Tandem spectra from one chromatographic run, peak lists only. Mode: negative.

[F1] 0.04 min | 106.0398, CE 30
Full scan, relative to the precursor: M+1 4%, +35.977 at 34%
72.0747 <2>, 73.7887 <2>, 79.7713 <3>, 83.7568 <2>, 89.2684 <3>, 106.0398 <100>

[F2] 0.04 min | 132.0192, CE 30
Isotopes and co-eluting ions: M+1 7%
77.0131 <100>, 91.0286 <25>, 94.9613 <19>, 107.9279 <19>

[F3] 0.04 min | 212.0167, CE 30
92.0493 <31>, 134.0272 <5>, 136.0426 <20>, 141.0004 <29>, 146.0965 <45>, 148.1122 <100>, 156.0115 <22>

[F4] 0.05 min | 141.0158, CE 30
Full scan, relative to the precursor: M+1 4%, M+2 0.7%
141.0197 <100>, 141.0447 <52>

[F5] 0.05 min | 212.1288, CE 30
92.0493 <30>, 134.0270 <6>, 136.0427 <22>, 141.0004 <28>, 146.0965 <44>, 148.1121 <100>, 156.0113 <19>

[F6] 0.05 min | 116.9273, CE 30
90.0087 <5>, 99.9245 <31>, 116.9272 <100>

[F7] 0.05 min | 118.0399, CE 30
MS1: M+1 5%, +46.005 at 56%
70.0811 <7>, 81.9769 <7>, 91.0289 <45>, 93.8975 <9>, 100.9247 <30>, 118.0398 <100>

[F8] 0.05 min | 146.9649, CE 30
110.1039 <92>, 118.2175 <100>

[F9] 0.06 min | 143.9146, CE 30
99.9246 <100>, 143.9144 <12>

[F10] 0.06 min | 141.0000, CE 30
75.3238 <93>, 94.0765 <100>

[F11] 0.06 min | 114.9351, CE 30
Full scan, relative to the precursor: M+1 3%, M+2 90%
97.9301 <1>, 114.9350 <100>

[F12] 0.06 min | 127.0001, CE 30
76.6130 <100>, 82.1891 <90>, 83.0860 <75>

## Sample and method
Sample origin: Homo sapiens
Instrument: Thermo Q Exactive HF hybrid Orbitrap
Preparation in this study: Cells extracted with methanol/MTBE; reversed-phase CSH C18 UHPLC with Q Exactive HF Orbitrap, positive and negative ESI; MS-DIAL processing.
Method: reversed phase C18, negative mode
Time: 12 days
Mass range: lowmz
Treatment: fatty acid supplementation
Genotype: HADHA mutant
Material: iPSC-derived cardiomyocytes
Data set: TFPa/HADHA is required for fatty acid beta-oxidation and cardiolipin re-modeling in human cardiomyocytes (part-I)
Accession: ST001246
